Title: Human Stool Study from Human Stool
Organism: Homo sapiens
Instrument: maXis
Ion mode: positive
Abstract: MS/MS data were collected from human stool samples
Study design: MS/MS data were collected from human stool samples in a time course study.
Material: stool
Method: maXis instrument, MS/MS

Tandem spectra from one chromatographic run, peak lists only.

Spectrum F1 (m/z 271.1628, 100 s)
110.0679|27
120.0862|22
129.1031|28
136.0764|25
157.1078|19
168.1069|23
169.1007|19
188.0191|29
191.1218|23
271.1637|100

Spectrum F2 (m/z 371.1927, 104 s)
129.1008|17
147.1189|19
156.0727|21
165.0599|18
199.1776|20
231.1074|16
253.0825|19
353.1804|21
369.1907|17
371.1910|100

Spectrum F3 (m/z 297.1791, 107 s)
120.0793|19
136.0759|48
161.0554|31
181.9848|20
185.0546|21
197.1254|24
204.1060|21
237.1234|30
237.1600|38
297.1773|100

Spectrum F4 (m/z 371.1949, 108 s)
128.1113|17
129.0993|22
133.0569|17
141.0991|19
169.0542|21
190.0894|19
215.0750|22
253.1158|19
270.9702|17
371.1946|100

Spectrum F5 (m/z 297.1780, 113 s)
133.0732|20
179.0149|20
195.1128|33
196.1134|22
197.1250|66
219.1515|24
237.1597|45
278.1185|22
295.1592|24
297.1781|100

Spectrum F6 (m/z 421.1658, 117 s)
120.0821|14
129.1020|16
166.0860|12
195.0753|14
255.0433|14
285.0854|14
313.1921|15
347.1332|23
419.1988|13
421.1695|100

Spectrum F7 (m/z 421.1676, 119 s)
134.0583|17
143.0749|13
163.0402|13
244.1005|15
273.1204|14
347.1350|18
357.2054|20
361.1410|25
419.1739|14
421.1687|100

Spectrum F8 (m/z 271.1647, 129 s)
106.0670|21
136.0740|35
154.0821|18
156.0817|13
163.0325|12
169.0772|15
179.1149|12
180.0778|12
204.9971|14
271.1636|100

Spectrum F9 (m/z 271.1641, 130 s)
99.0476|14
108.0789|17
110.0649|14
114.0891|18
115.0518|15
125.0645|15
140.1065|14
154.0857|16
171.1118|27
271.1651|100

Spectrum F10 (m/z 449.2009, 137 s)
147.1169|19
156.1107|21
171.1102|18
178.0700|19
209.1016|19
212.1122|20
235.1172|18
274.1057|21
315.0890|23
449.1993|100

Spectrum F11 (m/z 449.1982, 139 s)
129.1012|18
136.0756|17
158.1068|18
197.1281|18
235.1109|18
275.1122|30
280.1114|21
348.1710|17
447.1818|21
449.1989|100

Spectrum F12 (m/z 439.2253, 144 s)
110.0725|100
143.1201|55
199.1076|53
215.1017|32
215.1378|42
227.1014|47
249.1004|32
354.1732|37
356.1491|37
396.1429|34

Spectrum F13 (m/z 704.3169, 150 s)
173.0580|28
231.0989|100
286.1406|45
314.1343|26
355.1582|27
357.1877|22
361.1464|23
428.2205|22
456.2016|34
474.2245|23

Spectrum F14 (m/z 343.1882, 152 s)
134.0591|28
141.1019|40
155.1158|28
156.1039|40
180.1035|27
184.0941|27
186.1223|37
200.1380|31
201.1235|35
343.1895|100

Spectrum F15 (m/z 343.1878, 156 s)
101.0597|11
129.1037|14
136.0754|14
152.0733|10
155.0202|10
166.0853|11
177.0969|13
181.1038|12
341.1724|14
343.1879|100

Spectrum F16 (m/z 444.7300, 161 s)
102.0552|50
118.0847|43
129.1012|59
136.0765|53
171.1479|100
197.1278|70
253.1647|63
270.1896|45
386.1865|75
427.2796|58

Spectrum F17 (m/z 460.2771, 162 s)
120.0816|46
129.1016|34
157.1336|32
159.1128|98
161.0916|49
185.1289|41
187.1073|100
215.1355|30
294.0674|31
300.1912|26

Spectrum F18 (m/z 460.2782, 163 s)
110.0703|37
129.1038|58
136.0737|29
159.1136|100
185.1279|39
187.1083|96
188.0768|26
215.1441|27
217.1229|34
300.1934|28

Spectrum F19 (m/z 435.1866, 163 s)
102.0552|29
110.0726|28
129.1022|39
130.0889|34
154.0861|31
188.1095|34
195.0772|42
262.1450|31
345.2078|30
435.1896|100

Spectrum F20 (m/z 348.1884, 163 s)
110.0720|78
136.0750|36
166.0610|68
207.1138|38
220.1105|36
237.1356|100
249.1208|32
251.1544|50
346.1312|37
346.1739|35

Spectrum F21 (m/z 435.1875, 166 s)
123.0945|11
129.1037|17
136.0759|13
195.0749|13
207.0732|11
223.0706|11
225.0846|11
343.1976|11
361.1487|22
435.1884|100

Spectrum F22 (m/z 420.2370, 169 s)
102.0571|23
110.0720|100
129.1032|40
156.0768|26
209.1407|41
253.0935|24
352.1658|25
364.1268|56
365.1372|27
382.1373|65

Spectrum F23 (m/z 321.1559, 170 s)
136.0768|29
161.1047|32
178.0907|26
191.0845|28
203.0955|100
204.0958|45
219.1131|94
220.1133|35
221.1075|39
319.1660|63

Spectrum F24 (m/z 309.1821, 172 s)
129.1035|17
147.0932|16
149.0730|17
178.0940|17
193.0957|22
209.1291|100
211.1074|32
220.1391|16
293.1502|20
309.1814|100

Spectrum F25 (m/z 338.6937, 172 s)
120.0814|33
129.1018|100
138.0918|33
161.0725|44
180.1023|33
183.1135|46
187.0874|31
205.0973|54
216.1356|33
241.1158|32

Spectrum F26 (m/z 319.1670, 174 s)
110.0693|17
119.0570|13
120.0805|14
147.0726|12
156.0777|12
181.0455|11
211.0759|12
219.1131|73
220.1213|13
319.1666|100

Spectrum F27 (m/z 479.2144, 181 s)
129.1041|15
130.0656|11
146.0598|16
192.0656|15
230.1656|15
237.1124|14
263.1323|14
275.1142|12
405.1748|25
479.2126|100

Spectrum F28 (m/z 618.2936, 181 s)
110.0716|51
146.0605|35
156.0780|69
182.0823|31
201.1216|31
225.0971|42
243.1067|100
263.1067|36
540.0116|43
618.3005|37

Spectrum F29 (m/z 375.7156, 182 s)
103.0549|22
120.0815|100
129.1029|23
141.1032|31
155.1165|31
168.1146|21
183.1154|22
200.1397|42
214.1085|26
259.1750|22

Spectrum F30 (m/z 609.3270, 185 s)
129.1026|100
173.1294|64
226.1205|68
244.1278|69
248.0264|49
266.0323|42
316.1538|38
421.0033|43
421.0749|71
609.3287|50

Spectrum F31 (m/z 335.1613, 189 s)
120.0813|12
135.0553|18
158.0575|5
183.1087|6
215.1235|5
235.1087|64
235.1495|5
236.1108|14
253.1315|5
335.1620|100

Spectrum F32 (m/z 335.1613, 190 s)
120.0814|6
135.0551|18
189.1024|7
233.1275|8
235.1078|94
236.1133|15
237.1194|5
289.1538|5
333.1802|7
335.1607|100

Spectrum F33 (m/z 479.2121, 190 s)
110.0690|25
116.0704|11
120.0773|14
136.0760|43
171.1471|17
279.1342|11
331.1330|14
405.1756|23
459.1435|11
479.2126|100

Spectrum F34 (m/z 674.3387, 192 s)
187.0723|42
201.1224|54
203.1383|39
244.0931|100
258.1093|38
268.1286|39
325.1498|57
454.1931|37
472.2053|64
674.3475|44

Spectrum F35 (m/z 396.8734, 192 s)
110.0719|40
120.0814|100
129.1018|29
147.1118|24
217.1002|21
225.1004|37
229.1569|20
282.1230|24
350.2125|22
395.2155|23

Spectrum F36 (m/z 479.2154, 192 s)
116.0717|23
120.0808|21
129.1009|16
136.0763|43
137.0784|20
171.1498|66
199.1434|31
279.1336|32
405.1706|30
479.2098|100

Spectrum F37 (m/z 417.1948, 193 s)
103.0556|20
110.0725|46
120.0817|100
121.0840|9
187.1442|10
195.0868|23
201.1227|13
217.0951|10
225.0984|10
353.1631|10

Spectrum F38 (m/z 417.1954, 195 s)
103.0532|26
110.0719|40
111.0746|20
120.0812|100
137.0613|24
144.0767|23
158.0952|21
195.0871|40
197.1252|19
353.1825|19

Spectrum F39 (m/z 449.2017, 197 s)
110.0727|7
120.0800|21
128.1067|6
136.0751|14
194.1226|6
213.0746|6
245.0978|8
274.1143|7
432.2211|6
449.2015|100

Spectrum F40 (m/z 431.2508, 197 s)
120.0811|49
157.1330|100
173.1269|37
183.1142|47
185.1303|55
219.1196|27
229.1185|60
234.1160|27
243.1335|51
247.1292|28

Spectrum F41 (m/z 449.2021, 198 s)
120.0815|100
121.0814|16
131.0839|15
136.0777|27
175.0898|24
202.0872|17
213.0814|19
265.1600|26
340.1624|17
449.1993|98

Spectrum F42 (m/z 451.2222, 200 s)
120.0812|100
129.1008|11
136.0744|14
141.0642|13
156.0756|10
159.0748|13
187.0718|14
235.1077|13
265.1543|14
449.1859|9

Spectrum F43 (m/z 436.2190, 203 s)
110.0718|73
120.0810|59
141.1027|16
169.0979|21
181.0977|14
186.0912|22
209.1018|26
227.1134|100
231.1132|29
249.1219|44

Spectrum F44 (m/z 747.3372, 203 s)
155.0667|32
184.1061|34
212.1019|82
283.1398|100
284.1449|33
368.2267|34
396.2245|39
501.2693|58
529.2048|52
642.2933|71

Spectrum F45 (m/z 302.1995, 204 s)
112.0752|28
131.0874|15
132.0968|15
140.0695|21
143.1172|100
166.1231|19
168.1017|15
184.1331|15
266.1742|43
302.1965|38

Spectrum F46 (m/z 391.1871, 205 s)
120.0801|6
129.1031|9
136.0757|24
173.0699|10
233.0927|6
245.1273|11
273.1228|50
274.1258|11
291.1346|13
391.1865|100

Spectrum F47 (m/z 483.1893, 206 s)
120.0805|45
130.0637|22
150.0550|100
152.0694|31
159.0908|19
203.1030|26
231.0992|19
263.1194|20
281.1298|34
317.1147|41

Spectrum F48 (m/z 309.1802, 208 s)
96.0420|88
120.0814|87
123.0435|98
130.0669|85
136.0733|64
150.0920|69
208.1061|71
220.1027|100
220.1329|75
309.1823|75

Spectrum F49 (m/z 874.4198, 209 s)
185.0908|8
213.0866|32
284.1250|23
401.2032|100
402.2063|31
456.2139|17
474.2180|11
502.2550|11
553.2634|9
874.4171|20

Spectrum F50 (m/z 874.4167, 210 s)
213.0870|18
284.1246|23
286.1394|14
355.1639|11
401.2032|100
402.2076|23
456.2091|10
474.2183|9
502.2498|9
874.4072|17

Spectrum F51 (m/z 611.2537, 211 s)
116.0691|16
143.1183|13
213.1190|14
253.1195|14
263.1465|14
267.1262|21
270.1371|14
593.2471|14
609.2529|17
611.2570|100

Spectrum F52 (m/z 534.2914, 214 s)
120.0803|31
129.1011|20
141.1024|78
169.0967|100
170.0979|20
176.1067|48
189.1253|24
221.1299|24
286.1749|100
287.1775|32

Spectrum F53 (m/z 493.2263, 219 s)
120.0806|12
127.0949|11
156.0113|18
183.1067|10
187.1125|16
188.0733|15
215.1396|11
275.1092|12
285.0286|12
493.2259|100

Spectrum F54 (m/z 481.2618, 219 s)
110.0714|24
120.0823|26
129.0994|23
130.0657|19
136.0765|21
156.0134|32
156.0769|23
245.0915|22
462.1772|23
481.2610|100

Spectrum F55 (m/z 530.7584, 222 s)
110.0707|48
120.0796|100
156.0104|40
183.1119|22
195.0857|32
225.0973|21
228.1332|35
229.1183|29
282.1195|32
473.1486|25

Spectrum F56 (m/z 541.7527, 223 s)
110.0723|16
181.1080|19
192.0750|39
209.1028|100
212.1028|35
238.1171|20
308.1709|22
461.3004|23
538.2253|39
539.2280|17

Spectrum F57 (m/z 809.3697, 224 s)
155.0702|32
216.0969|48
237.1248|42
244.0918|100
330.1638|24
343.1599|78
426.1964|26
444.2069|27
555.2466|30
809.3766|28

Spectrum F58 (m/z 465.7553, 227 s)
129.1012|74
136.0768|39
141.1008|51
159.0903|100
166.0836|44
170.0594|37
179.0923|38
207.1101|42
244.1041|55
263.1405|43

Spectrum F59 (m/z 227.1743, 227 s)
101.0583|14
109.0763|22
121.0806|14
126.0547|19
137.0704|19
138.0891|21
152.0935|14
152.1115|16
166.0857|100
181.1343|19

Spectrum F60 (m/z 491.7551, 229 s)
110.0726|44
120.0798|68
136.0739|36
169.0961|40
187.1064|100
201.1226|22
216.1012|30
223.1538|45
251.1474|50
298.1398|37
